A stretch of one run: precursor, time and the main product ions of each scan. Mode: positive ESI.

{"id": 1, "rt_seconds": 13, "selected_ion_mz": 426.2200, "peaks": [[158.9983,8],[161.0144,8],[170.9966,18],[177.0060,19],[189.0063,17],[201.0037,11],[203.0202,9],[213.0093,8],[219.0193,13],[237.0289,10],[245.0494,9],[261.0273,68],[279.0382,100],[280.0408,10]]}

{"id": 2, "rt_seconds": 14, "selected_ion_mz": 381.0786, "peaks": [[381.0801,100]]}

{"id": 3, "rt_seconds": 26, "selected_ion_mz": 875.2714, "peaks": [[353.0941,5],[362.0963,100],[363.0962,9],[364.0910,2],[533.1548,13],[533.6550,4]]}

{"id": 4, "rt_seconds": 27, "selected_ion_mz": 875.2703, "peaks": [[204.0855,3],[353.0882,4],[362.0964,100],[363.1011,9],[364.0912,3],[533.1520,12],[533.6555,7]]}

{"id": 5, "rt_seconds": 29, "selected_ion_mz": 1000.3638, "peaks": [[138.0582,7],[168.0677,13],[186.0758,16],[204.0870,100],[350.1451,5],[365.1084,8],[366.1381,25],[367.1455,7],[511.1601,5],[512.1970,16],[656.2003,7],[657.2198,88],[658.2313,28],[659.2452,9]]}

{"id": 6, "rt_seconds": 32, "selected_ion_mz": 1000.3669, "peaks": [[138.0562,5],[168.0643,10],[186.0800,9],[204.0870,100],[205.0900,7],[365.1054,6],[366.1384,31],[367.1393,5],[511.1677,5],[512.1951,16],[656.1954,10],[657.2225,78],[658.2310,29],[659.2322,10]]}

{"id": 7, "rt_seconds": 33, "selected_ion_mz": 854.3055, "peaks": [[126.0594,6],[138.0560,12],[168.0641,15],[186.0773,8],[204.0870,48],[205.0873,4],[365.1024,14],[366.1380,22],[367.1467,4],[508.1623,3],[511.1635,100],[512.1667,22],[513.1770,6]]}

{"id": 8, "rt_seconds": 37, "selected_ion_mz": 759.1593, "peaks": [[204.0875,8],[261.0292,8],[279.0358,50],[321.0489,73],[322.0564,21],[365.1028,9],[366.1393,11],[417.0488,32],[435.0606,33],[437.0508,10],[483.1015,100],[484.1053,11],[543.1234,10],[603.1443,67]]}

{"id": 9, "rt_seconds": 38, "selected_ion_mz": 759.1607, "peaks": [[261.0294,14],[279.0385,20],[321.0515,53],[323.0527,10],[340.0194,7],[365.1063,13],[417.0457,22],[419.0594,8],[435.0599,49],[436.0596,8],[483.1072,100],[484.1009,25],[603.1468,51],[604.1498,10]]}

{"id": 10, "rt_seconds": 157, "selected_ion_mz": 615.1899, "peaks": [[279.0918,6],[293.1717,7],[301.0742,22],[308.0878,5],[322.9975,6],[324.0713,6],[337.1046,100],[338.1069,24],[369.1111,6],[442.5283,6],[453.4749,6],[475.9496,6],[476.4773,6],[532.0806,7]]}

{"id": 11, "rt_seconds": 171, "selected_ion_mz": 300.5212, "peaks": [[99.0490,9],[115.0568,7],[115.0849,11],[130.0844,8],[140.0836,8],[169.1291,10],[197.1032,100],[198.1019,7],[198.9617,10],[214.1289,37],[226.9825,9],[235.1366,7],[253.1661,8],[285.2057,11]]}

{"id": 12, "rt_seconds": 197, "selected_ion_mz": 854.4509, "peaks": [[110.0744,14],[136.0754,33],[157.1317,19],[169.1353,18],[235.1098,12],[237.1244,100],[238.1263,26],[265.1183,46],[396.2231,12],[428.1738,18],[511.2550,16],[512.3065,66],[513.3145,26],[788.4482,13]]}

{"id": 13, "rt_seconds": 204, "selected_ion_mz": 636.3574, "peaks": [[110.0728,36],[183.1478,55],[208.1100,35],[209.0915,35],[252.1089,30],[294.1800,35],[363.2081,36],[393.2148,35],[420.2285,100],[420.7271,42],[448.2298,49],[468.7555,35],[588.3519,33],[627.3502,30]]}

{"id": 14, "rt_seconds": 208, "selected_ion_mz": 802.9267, "peaks": [[198.1214,8],[226.1166,41],[227.1262,8],[230.1103,16],[248.1250,13],[327.1637,15],[328.1627,9],[345.1775,100],[377.2170,8],[388.1570,7],[413.2436,7],[425.2245,7],[709.3266,10],[726.3535,10]]}

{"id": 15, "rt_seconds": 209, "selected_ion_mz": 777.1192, "peaks": [[169.1352,73],[183.1488,100],[211.1433,79],[230.1095,47],[280.1647,70],[427.7130,75],[448.2320,69],[449.2289,50],[476.2383,77],[567.2940,68],[578.2629,60],[691.3539,98],[729.4096,58],[763.4096,61]]}

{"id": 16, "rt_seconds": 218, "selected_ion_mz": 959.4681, "peaks": [[183.1488,28],[189.1217,8],[201.1280,6],[211.1432,28],[286.1773,100],[287.1782,13],[357.1783,7],[385.2448,5],[672.6345,5],[826.3775,4],[826.6917,5],[858.4083,6],[858.8876,5],[859.1569,6]]}

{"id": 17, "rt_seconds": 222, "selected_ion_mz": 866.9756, "peaks": [[110.0686,21],[197.1284,28],[211.1428,29],[233.1286,25],[252.1090,25],[261.1221,44],[280.1714,19],[360.1925,27],[415.2554,35],[426.2317,21],[589.2960,30],[659.3596,24],[862.4825,21],[866.9761,100]]}

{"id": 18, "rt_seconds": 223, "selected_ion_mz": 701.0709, "peaks": [[183.1483,60],[200.1039,100],[201.0880,65],[211.1455,41],[218.1131,58],[226.1181,67],[233.1288,28],[243.1455,28],[325.1880,29],[354.1745,67],[414.2339,28],[453.2466,63],[552.3172,34],[677.3992,54]]}

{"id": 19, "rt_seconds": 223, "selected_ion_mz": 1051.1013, "peaks": [[183.1489,9],[211.1440,18],[218.1110,6],[226.1196,12],[354.1775,18],[414.2337,33],[453.2496,21],[535.2845,6],[552.3130,19],[776.4659,6],[875.5328,8],[888.9918,18],[889.4782,14],[1051.0973,100]]}

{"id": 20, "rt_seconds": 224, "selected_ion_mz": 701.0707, "peaks": [[183.1497,38],[200.1039,50],[201.0885,60],[211.1460,67],[218.1117,26],[226.1194,66],[324.2318,34],[354.1754,100],[365.1982,24],[414.2336,30],[453.2482,46],[524.3320,25],[552.3187,34],[677.3950,34]]}

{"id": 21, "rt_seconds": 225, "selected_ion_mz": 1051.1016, "peaks": [[183.1504,42],[184.1549,7],[211.1460,27],[218.1158,9],[226.1205,8],[228.1717,23],[354.1892,7],[414.2378,35],[453.2468,16],[552.3166,13],[876.5255,11],[889.0004,9],[889.9940,8],[1051.1040,100]]}

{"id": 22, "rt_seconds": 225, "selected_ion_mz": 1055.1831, "peaks": [[183.1486,54],[211.1444,33],[228.1718,100],[229.1745,16],[415.2413,13],[766.3054,14],[940.0844,14],[940.4340,17],[979.1264,14],[979.7966,16],[1051.0941,30],[1051.5980,20],[1052.1019,22],[1052.6029,28]]}

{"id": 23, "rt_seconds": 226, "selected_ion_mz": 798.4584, "peaks": [[136.0757,15],[198.1245,10],[212.1413,21],[226.1195,36],[323.1722,44],[341.1822,20],[436.2497,13],[437.2638,11],[438.2350,100],[439.2318,16],[523.3047,19],[535.3299,14],[624.3730,13],[687.3433,10]]}

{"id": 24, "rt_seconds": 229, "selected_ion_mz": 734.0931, "peaks": [[183.1499,52],[185.1663,46],[200.1023,70],[201.0869,48],[211.1452,39],[213.1592,52],[218.1132,29],[226.1189,70],[310.2136,31],[354.1789,100],[414.2315,29],[453.2470,60],[552.3145,29],[564.3137,27]]}

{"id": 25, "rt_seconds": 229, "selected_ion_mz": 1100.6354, "peaks": [[183.1486,43],[213.1602,31],[310.2125,52],[354.1750,25],[414.2341,58],[415.2436,33],[423.2909,22],[453.2499,32],[552.3115,26],[888.9917,20],[889.4908,31],[994.5612,26],[995.0654,29],[1100.6317,100]]}

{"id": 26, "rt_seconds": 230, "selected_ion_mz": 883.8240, "peaks": [[169.1336,71],[197.1278,69],[205.1176,53],[230.1192,66],[280.1664,86],[282.1813,54],[298.1768,62],[448.2277,74],[572.3290,100],[589.3191,61],[639.3508,63],[666.3551,54],[729.3984,71],[862.4783,76]]}

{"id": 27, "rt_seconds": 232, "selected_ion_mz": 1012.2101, "peaks": [[243.1083,100],[280.1654,44],[372.1517,88],[426.2336,40],[485.2356,62],[522.7929,39],[598.3206,37],[644.8330,46],[701.3746,34],[735.4091,45],[735.9092,36],[763.4099,66],[764.4159,37],[783.4081,48]]}

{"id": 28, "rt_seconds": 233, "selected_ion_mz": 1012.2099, "peaks": [[169.1337,30],[243.1075,91],[280.1678,32],[298.1772,29],[316.1851,27],[372.1530,100],[426.2308,29],[485.2364,55],[522.7959,48],[598.3168,50],[729.4034,29],[735.4086,44],[763.4037,40],[764.4105,30]]}

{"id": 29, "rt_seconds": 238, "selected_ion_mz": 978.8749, "peaks": [[101.0708,35],[226.1195,85],[227.1001,39],[268.1644,100],[310.2159,40],[313.1884,64],[367.2323,54],[480.3187,70],[580.3459,43],[679.4114,45],[792.4923,37],[973.5143,40],[973.9998,44],[978.8669,31]]}

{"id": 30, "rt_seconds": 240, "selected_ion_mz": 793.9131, "peaks": [[110.0713,50],[132.0769,43],[184.0706,20],[199.1792,19],[205.1179,19],[211.1430,28],[226.0802,57],[227.1747,20],[243.1074,100],[244.1627,32],[296.0894,25],[338.0977,29],[355.1237,41],[372.1510,56]]}

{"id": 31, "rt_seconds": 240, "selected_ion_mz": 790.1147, "peaks": [[132.0793,61],[183.1502,37],[205.1194,36],[211.1460,35],[226.1200,57],[243.1086,88],[244.1677,100],[245.1270,36],[355.1220,37],[372.1489,64],[507.2219,67],[582.3675,29],[640.3683,52],[790.1135,67]]}

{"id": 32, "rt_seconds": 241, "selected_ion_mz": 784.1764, "peaks": [[110.0719,31],[136.0773,53],[169.1358,33],[183.1487,38],[211.1437,37],[226.0839,37],[243.1127,50],[280.1656,60],[282.1819,33],[365.2018,31],[372.1549,100],[464.2281,31],[485.2385,34],[729.4056,35]]}

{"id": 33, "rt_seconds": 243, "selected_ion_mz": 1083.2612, "peaks": [[280.1660,57],[426.2346,75],[485.2357,95],[572.3264,60],[572.8321,72],[598.3183,66],[729.4070,57],[784.9389,100],[785.4409,77],[839.4506,78],[862.4774,97],[933.5108,55],[1052.5587,68],[1083.2638,79]]}

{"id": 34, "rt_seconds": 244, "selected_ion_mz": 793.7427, "peaks": [[183.1491,31],[211.1444,17],[213.0876,100],[284.1232,67],[339.2026,36],[443.1409,22],[514.1804,32],[622.3439,18],[716.7180,28],[717.0541,21],[717.3866,25],[763.9251,82],[764.4257,61],[764.9283,28]]}

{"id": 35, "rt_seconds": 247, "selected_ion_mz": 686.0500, "peaks": [[129.1023,31],[197.1288,31],[217.1336,62],[226.1176,100],[244.1656,99],[245.1316,40],[310.2141,28],[328.1686,49],[339.2035,55],[341.1455,28],[507.2238,72],[544.7917,43],[545.2922,35],[582.3604,60]]}

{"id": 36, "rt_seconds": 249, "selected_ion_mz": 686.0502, "peaks": [[129.1024,22],[197.1284,23],[198.1238,23],[217.1317,83],[226.1174,100],[244.1671,59],[245.1299,34],[310.2093,22],[341.1439,27],[507.2192,46],[544.7919,36],[582.3624,48],[583.3635,24],[656.3932,23]]}

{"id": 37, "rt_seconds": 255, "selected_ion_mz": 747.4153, "peaks": [[115.0876,24],[116.0723,40],[217.1330,51],[226.1197,100],[229.1589,25],[245.1313,41],[339.2037,21],[392.1949,22],[444.2416,21],[507.2216,78],[508.2247,36],[527.3217,28],[640.3770,31],[640.8767,34]]}

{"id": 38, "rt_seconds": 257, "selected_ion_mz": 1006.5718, "peaks": [[147.0764,7],[226.1181,4],[227.1022,4],[244.1289,100],[245.1319,17],[323.1706,7],[354.1802,5],[407.1944,6],[453.2445,5],[504.2460,41],[505.2467,14],[507.2899,4],[533.3005,4],[552.3134,5]]}

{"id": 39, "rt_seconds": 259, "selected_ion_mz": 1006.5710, "peaks": [[147.0757,7],[226.1208,9],[227.1045,5],[233.1286,5],[244.1288,100],[245.1324,16],[323.1710,10],[354.1826,9],[407.1965,5],[453.2544,9],[504.2436,38],[505.2453,9],[552.3244,5],[890.0229,7]]}

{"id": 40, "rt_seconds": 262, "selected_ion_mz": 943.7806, "peaks": [[169.1336,35],[183.1499,33],[197.1288,41],[205.1181,47],[211.1441,31],[228.1343,100],[280.1653,53],[299.1715,98],[412.2549,46],[448.2321,32],[525.3391,36],[572.3293,44],[729.4073,32],[862.4794,39]]}

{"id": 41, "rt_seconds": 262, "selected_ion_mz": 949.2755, "peaks": [[183.1505,14],[205.1184,22],[211.1061,15],[228.1347,100],[230.1159,18],[280.1669,16],[282.1805,16],[299.1720,85],[313.1877,14],[412.2562,29],[426.2370,15],[525.3342,23],[572.3306,18],[862.4858,19]]}

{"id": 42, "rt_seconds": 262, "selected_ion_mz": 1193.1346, "peaks": [[126.0541,7],[138.0546,55],[139.0583,8],[144.0645,6],[168.0663,36],[186.0751,25],[204.0869,53],[205.0888,7],[325.1849,9],[366.1401,100],[367.1439,18],[396.2221,8],[509.3048,7],[862.4701,5]]}

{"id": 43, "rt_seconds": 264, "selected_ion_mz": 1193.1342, "peaks": [[126.0549,32],[138.0562,56],[144.0648,14],[168.0638,47],[186.0753,51],[204.0856,95],[226.1183,16],[325.1864,17],[345.1737,40],[366.1380,100],[367.1437,37],[396.2220,21],[454.3981,17],[863.4712,11]]}

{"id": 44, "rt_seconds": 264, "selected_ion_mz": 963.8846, "peaks": [[169.1337,54],[197.1276,48],[226.1186,100],[233.1287,37],[261.1230,63],[280.1655,42],[339.2038,76],[376.1857,69],[454.2685,47],[507.2242,59],[522.7949,44],[763.4039,51],[906.4927,78],[906.9930,72]]}

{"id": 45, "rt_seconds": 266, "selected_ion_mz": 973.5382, "peaks": [[169.1330,85],[183.1483,51],[197.1281,100],[211.1443,36],[280.1640,52],[325.1860,47],[396.2242,36],[424.2546,40],[426.2344,37],[448.2290,44],[495.2943,41],[522.7925,39],[763.4040,46],[973.5279,50]]}

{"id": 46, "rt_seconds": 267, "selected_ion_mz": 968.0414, "peaks": [[136.0753,58],[169.1335,71],[183.1496,60],[197.1282,100],[211.1451,66],[252.1096,56],[280.1664,78],[298.1765,55],[325.1883,60],[448.2312,63],[522.7950,98],[721.4571,67],[729.4036,68],[763.4080,80]]}

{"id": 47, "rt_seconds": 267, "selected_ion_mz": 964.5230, "peaks": [[197.1293,38],[211.1447,38],[226.1183,100],[280.1653,51],[298.1778,35],[339.2018,42],[426.2343,53],[448.2292,41],[507.2238,35],[509.3078,53],[721.4582,37],[763.4053,60],[906.4932,46],[964.5201,47]]}

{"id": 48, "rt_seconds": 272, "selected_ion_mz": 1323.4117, "peaks": [[169.1333,14],[197.1292,19],[296.1942,11],[325.1872,16],[396.2274,14],[424.2534,17],[495.2930,27],[509.3106,25],[608.3773,24],[666.3477,10],[721.4629,14],[834.5387,15],[862.4800,12],[1323.4130,100]]}

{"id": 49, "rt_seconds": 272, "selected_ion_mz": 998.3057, "peaks": [[169.1333,59],[197.1280,100],[205.1167,52],[211.1445,54],[228.1323,36],[280.1655,37],[325.1849,46],[396.2225,39],[424.2548,41],[509.3101,39],[572.3278,38],[608.3751,40],[721.4565,38],[998.2985,65]]}

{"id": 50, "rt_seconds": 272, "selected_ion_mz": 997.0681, "peaks": [[169.1342,89],[183.1500,45],[197.1282,100],[205.1214,52],[211.1437,72],[252.1056,60],[280.1654,54],[298.1776,46],[426.2347,77],[495.2935,47],[509.3102,57],[603.3505,43],[729.3962,50],[862.4832,62]]}

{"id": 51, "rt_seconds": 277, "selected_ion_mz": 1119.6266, "peaks": [[183.1503,30],[198.1239,21],[211.1443,22],[226.1184,100],[227.1197,19],[268.1658,18],[323.1685,16],[341.1829,88],[342.1836,21],[410.2352,15],[436.2603,15],[511.2934,16],[887.4735,27],[1051.5865,19]]}

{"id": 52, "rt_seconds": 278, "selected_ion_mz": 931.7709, "peaks": [[110.0719,36],[129.1012,32],[183.1492,87],[211.1438,100],[217.1345,41],[226.1194,48],[245.1282,35],[326.2065,59],[444.2401,34],[484.7854,54],[507.2226,57],[640.3704,68],[753.4421,57],[931.7729,81]]}

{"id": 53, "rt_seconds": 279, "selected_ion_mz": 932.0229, "peaks": [[110.0719,33],[181.0952,33],[183.1493,100],[211.1441,96],[226.1189,73],[245.1282,35],[326.2072,51],[444.2370,44],[484.7890,34],[507.2248,36],[626.3875,33],[640.3655,61],[753.4446,58],[932.0224,87]]}

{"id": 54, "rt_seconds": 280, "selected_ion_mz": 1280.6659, "peaks": [[183.1498,70],[211.1434,100],[226.1170,89],[268.1657,76],[340.1646,55],[367.2293,49],[410.2385,98],[453.2459,59],[480.3202,57],[566.3274,64],[1038.5464,50],[1135.6041,92],[1136.0996,76],[1136.6097,54]]}

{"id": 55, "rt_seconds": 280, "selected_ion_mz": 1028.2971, "peaks": [[183.1500,39],[205.1164,37],[211.1458,48],[226.1183,90],[233.1314,36],[298.1733,36],[323.1691,62],[354.1769,100],[453.2462,58],[744.0970,37],[889.5226,62],[890.0228,65],[890.5261,36],[905.4870,36]]}

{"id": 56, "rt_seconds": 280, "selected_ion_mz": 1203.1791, "peaks": [[183.1485,52],[185.1283,41],[211.1409,41],[226.1184,83],[226.1549,54],[282.1785,41],[323.1721,71],[354.1792,73],[426.2338,60],[453.2453,47],[784.9524,56],[862.4764,52],[1143.6512,100],[1144.6556,59]]}

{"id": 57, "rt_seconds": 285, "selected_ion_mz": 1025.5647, "peaks": [[115.0887,16],[169.1337,28],[183.1502,15],[197.1297,10],[198.1229,18],[211.1450,23],[226.1181,66],[227.1213,10],[340.1622,9],[345.1777,100],[346.1805,18],[436.2555,30],[437.2552,13],[780.4229,10]]}

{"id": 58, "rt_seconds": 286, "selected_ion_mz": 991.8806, "peaks": [[183.1490,11],[198.1238,11],[211.1437,13],[226.1183,70],[227.1212,12],[230.1144,9],[327.1660,10],[328.1522,10],[345.1770,100],[346.1787,16],[436.2554,35],[437.2585,9],[555.3094,9],[780.4213,11]]}

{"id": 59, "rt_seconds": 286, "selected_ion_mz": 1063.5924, "peaks": [[183.1499,8],[211.1420,7],[226.1185,46],[227.1222,6],[248.1248,7],[327.1678,7],[328.1500,9],[345.1766,100],[346.1795,23],[436.2543,25],[555.3145,7],[598.2999,6],[697.3694,7],[780.4195,10]]}

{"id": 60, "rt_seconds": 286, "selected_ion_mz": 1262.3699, "peaks": [[183.1487,63],[211.1444,64],[226.1196,100],[245.1287,46],[268.1647,83],[367.2356,59],[410.2399,86],[453.2436,58],[566.3285,71],[578.2997,74],[973.9980,47],[1071.5565,83],[1072.0634,59],[1072.5565,53]]}

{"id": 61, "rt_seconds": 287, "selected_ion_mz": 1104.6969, "peaks": [[169.0967,29],[183.1499,40],[198.1248,29],[211.1439,56],[226.1189,100],[268.1641,45],[318.1451,29],[340.1665,29],[410.2400,49],[473.2426,32],[566.3294,28],[973.4907,34],[1071.5530,41],[1072.0592,45]]}

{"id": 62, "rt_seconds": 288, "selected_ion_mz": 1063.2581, "peaks": [[183.1475,7],[198.1234,9],[226.1186,52],[227.1213,6],[230.1120,7],[327.1660,10],[328.1505,6],[345.1768,100],[346.1800,15],[408.2601,6],[436.2542,21],[437.2558,8],[555.3130,8],[780.4251,11]]}

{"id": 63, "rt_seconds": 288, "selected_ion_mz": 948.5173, "peaks": [[183.1494,19],[185.0946,22],[211.1444,35],[226.1197,29],[268.1283,100],[286.1392,89],[326.2069,28],[363.2021,21],[371.2265,40],[381.2130,72],[382.2160,20],[399.2216,55],[507.2245,30],[948.5165,43]]}

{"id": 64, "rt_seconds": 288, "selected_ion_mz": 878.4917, "peaks": [[116.0716,44],[155.1156,47],[183.1473,41],[197.1281,45],[203.1210,100],[211.1457,57],[217.1340,60],[226.1169,88],[245.1269,56],[310.2134,52],[507.2238,61],[815.7753,47],[816.1141,39],[836.5208,44]]}

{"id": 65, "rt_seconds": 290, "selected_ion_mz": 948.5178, "peaks": [[183.1497,39],[185.0938,26],[211.1448,38],[226.1167,91],[245.1278,27],[268.1277,100],[286.1385,58],[323.1704,23],[371.2359,30],[381.2131,33],[399.2217,33],[436.2502,29],[438.2362,68],[507.2279,32]]}

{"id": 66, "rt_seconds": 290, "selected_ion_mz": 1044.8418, "peaks": [[211.1428,32],[226.1155,100],[227.1082,35],[339.2000,30],[452.2933,25],[484.7892,21],[583.8344,21],[640.3756,26],[640.8789,28],[641.3785,24],[753.4498,26],[881.5407,25],[1016.3312,46],[1044.8513,26]]}

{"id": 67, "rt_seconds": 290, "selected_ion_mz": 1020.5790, "peaks": [[129.1020,54],[183.1500,94],[198.1229,39],[211.1451,61],[226.1189,100],[226.1558,38],[268.1643,45],[323.1783,34],[354.1728,36],[410.2379,37],[436.2585,39],[437.2176,35],[453.2495,51],[473.2374,47]]}

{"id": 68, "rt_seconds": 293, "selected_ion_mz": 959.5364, "peaks": [[183.1487,76],[211.1458,84],[226.1186,100],[244.1660,41],[268.1654,40],[326.1698,69],[340.1620,39],[410.2401,73],[411.2639,44],[578.2933,45],[584.8018,60],[677.3954,42],[776.4792,43],[788.4277,40]]}

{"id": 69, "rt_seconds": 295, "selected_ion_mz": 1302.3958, "peaks": [[136.0767,18],[183.1477,20],[198.1231,28],[211.1462,35],[226.1176,92],[268.1664,24],[323.1681,31],[354.1781,19],[436.2539,30],[438.2308,100],[439.2326,20],[470.2373,20],[624.3737,22],[1059.6077,25]]}

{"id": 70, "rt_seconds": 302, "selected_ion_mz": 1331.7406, "peaks": [[183.1492,30],[211.1455,20],[226.1176,100],[310.2145,14],[323.1721,25],[345.1754,95],[346.1778,20],[408.2597,15],[436.2504,37],[437.2531,18],[555.3207,20],[624.3657,16],[780.4185,23],[781.4252,17]]}

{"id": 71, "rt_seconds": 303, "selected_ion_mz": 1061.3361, "peaks": [[183.1499,48],[197.1281,15],[198.1237,20],[211.1447,45],[226.1183,100],[227.1172,15],[268.1642,18],[323.1693,23],[340.1642,23],[410.2385,29],[436.2568,24],[453.2448,21],[566.3260,16],[776.4662,17]]}

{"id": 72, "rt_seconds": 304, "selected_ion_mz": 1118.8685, "peaks": [[183.1505,30],[198.1227,23],[211.1437,32],[217.1321,12],[226.1192,100],[323.1733,16],[327.1698,13],[345.1775,51],[346.1785,12],[436.2559,47],[437.2592,14],[507.2244,14],[624.3697,11],[697.3681,13]]}

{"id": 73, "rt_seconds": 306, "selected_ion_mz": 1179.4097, "peaks": [[183.1500,29],[198.1231,16],[211.1445,31],[226.1183,100],[227.1221,15],[323.1711,30],[327.1661,17],[341.1818,48],[436.2549,37],[511.2859,20],[598.2966,16],[624.3793,17],[905.4861,13],[1059.6201,15]]}

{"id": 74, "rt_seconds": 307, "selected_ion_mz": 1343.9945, "peaks": [[183.1493,11],[198.1238,8],[211.1449,10],[226.1173,37],[268.1302,8],[286.1382,13],[323.1697,17],[341.1825,11],[381.2114,7],[399.2237,8],[436.2553,14],[438.2337,100],[439.2384,26],[624.3719,9]]}

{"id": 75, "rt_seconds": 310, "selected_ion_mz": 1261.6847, "peaks": [[183.1486,45],[203.1218,23],[211.1415,43],[226.1171,100],[323.1693,26],[367.2335,21],[410.2386,24],[436.2545,46],[453.2421,24],[511.2881,28],[598.3009,22],[624.3699,29],[946.5326,20],[1059.6173,20]]}

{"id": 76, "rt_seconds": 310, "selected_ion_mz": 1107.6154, "peaks": [[183.1505,51],[198.1229,21],[211.1440,44],[226.1188,100],[268.1646,25],[323.1704,25],[340.1576,20],[354.1744,20],[367.2350,18],[410.2424,21],[436.2575,44],[453.2457,31],[552.3148,19],[624.3690,24]]}

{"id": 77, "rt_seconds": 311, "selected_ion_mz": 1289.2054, "peaks": [[183.1496,35],[211.1429,41],[226.1185,100],[268.1655,30],[340.1588,44],[363.1676,32],[410.2376,40],[436.2526,29],[480.3174,29],[566.3318,28],[578.2983,27],[911.4956,58],[912.5027,39],[1074.5542,33]]}

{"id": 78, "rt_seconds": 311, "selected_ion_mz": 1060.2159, "peaks": [[169.1314,16],[183.1488,61],[198.1227,19],[211.1427,48],[226.1187,100],[268.1654,17],[323.1703,37],[354.1768,18],[410.2399,18],[436.2515,23],[453.2448,23],[470.2398,16],[473.2369,15],[598.3074,17]]}

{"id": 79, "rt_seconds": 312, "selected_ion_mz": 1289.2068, "peaks": [[183.1492,30],[211.1434,49],[226.1176,100],[244.1649,28],[268.1647,54],[367.2329,44],[410.2376,38],[436.2518,32],[453.2471,29],[566.3262,39],[584.3101,31],[911.4922,39],[912.5057,23],[1074.5596,33]]}

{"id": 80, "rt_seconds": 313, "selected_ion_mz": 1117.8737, "peaks": [[169.0980,24],[183.1499,29],[198.1225,20],[211.1430,36],[226.1176,100],[268.1630,22],[323.1707,23],[340.1640,28],[410.2398,29],[436.2501,20],[566.3241,22],[578.2927,21],[776.4686,23],[862.4688,18]]}

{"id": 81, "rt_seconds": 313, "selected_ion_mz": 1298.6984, "peaks": [[183.1474,29],[184.1527,24],[198.1234,28],[211.1444,73],[226.1191,100],[323.1687,29],[327.1626,23],[341.1825,24],[354.1770,28],[367.2353,46],[410.2412,32],[436.2516,44],[437.2570,22],[511.2828,25]]}

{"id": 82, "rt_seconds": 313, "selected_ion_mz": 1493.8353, "peaks": [[183.1483,38],[198.1230,30],[226.1203,99],[268.1302,46],[286.1363,42],[323.1715,50],[381.2137,71],[399.2250,89],[408.2623,32],[436.2573,100],[511.2867,41],[566.3278,28],[624.3634,42],[1059.6213,32]]}

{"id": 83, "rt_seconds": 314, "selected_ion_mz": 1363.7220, "peaks": [[183.1497,47],[198.1249,26],[211.1442,32],[226.1190,77],[244.1655,37],[245.1281,27],[268.1653,34],[410.2408,29],[473.2354,32],[480.3197,29],[623.2812,32],[624.3749,26],[636.3003,25],[1363.7170,100]]}

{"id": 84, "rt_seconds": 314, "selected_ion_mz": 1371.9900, "peaks": [[183.1479,44],[198.1238,33],[211.1430,38],[226.1186,100],[268.1632,28],[315.2039,33],[340.1602,30],[341.1823,38],[410.2382,39],[436.2512,32],[453.2416,27],[566.3265,33],[578.2965,29],[623.2856,25]]}

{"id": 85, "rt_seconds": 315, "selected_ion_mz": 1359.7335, "peaks": [[183.1491,41],[226.1191,100],[268.1649,74],[367.2312,46],[410.2408,59],[436.2495,37],[437.2149,37],[453.2443,38],[473.2339,46],[566.3367,37],[578.2960,47],[682.3675,56],[1167.5990,48],[1171.6149,48]]}

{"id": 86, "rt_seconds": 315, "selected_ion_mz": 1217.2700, "peaks": [[183.1480,32],[211.1450,34],[226.1205,62],[244.1273,100],[245.1298,22],[323.1707,31],[381.2116,14],[436.2551,22],[511.2825,19],[598.2960,14],[624.3686,24],[887.4822,18],[1059.6147,15],[1060.6200,15]]}

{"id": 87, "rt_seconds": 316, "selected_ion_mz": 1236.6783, "peaks": [[183.1500,18],[211.1442,15],[226.1176,100],[227.1177,18],[268.1272,16],[323.1733,16],[341.1801,86],[342.1866,18],[381.2101,17],[399.2216,20],[436.2552,22],[887.4775,16],[905.4829,23],[1059.6173,21]]}

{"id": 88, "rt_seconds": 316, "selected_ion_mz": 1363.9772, "peaks": [[183.1511,23],[211.1423,17],[226.1170,100],[244.1628,16],[268.1673,23],[327.1690,25],[367.2293,19],[410.2419,28],[436.2643,38],[437.2144,20],[453.2447,24],[480.3134,23],[623.2805,23],[636.2916,19]]}

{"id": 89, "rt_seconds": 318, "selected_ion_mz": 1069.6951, "peaks": [[169.1341,16],[183.1485,44],[211.1428,32],[226.1179,100],[323.1715,23],[327.1666,19],[340.1625,16],[354.1768,25],[410.2441,16],[436.2542,26],[453.2460,21],[511.2892,15],[598.3000,17],[624.3704,37]]}

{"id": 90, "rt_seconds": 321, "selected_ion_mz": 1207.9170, "peaks": [[183.1485,54],[211.1435,31],[226.1177,100],[227.0994,27],[268.1645,44],[282.1824,38],[323.1690,27],[340.1742,22],[358.1951,63],[410.2402,39],[436.2548,33],[437.2146,22],[566.3262,28],[583.3065,55]]}

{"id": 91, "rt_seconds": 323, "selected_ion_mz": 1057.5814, "peaks": [[110.0722,31],[115.0870,24],[183.1472,69],[198.1242,30],[211.1451,76],[217.1322,24],[226.1185,100],[227.1187,43],[323.1693,59],[354.1740,36],[408.2516,26],[436.2547,27],[453.2416,36],[507.2168,23]]}

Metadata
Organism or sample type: Homo sapiens
Mass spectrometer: maXis
This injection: extract: methanol-water (4:1); clinical group: healthy; method: positive ESI, C18 RP-UPLC, maXis Impact, 5 uL injection; material: breast milk
Repository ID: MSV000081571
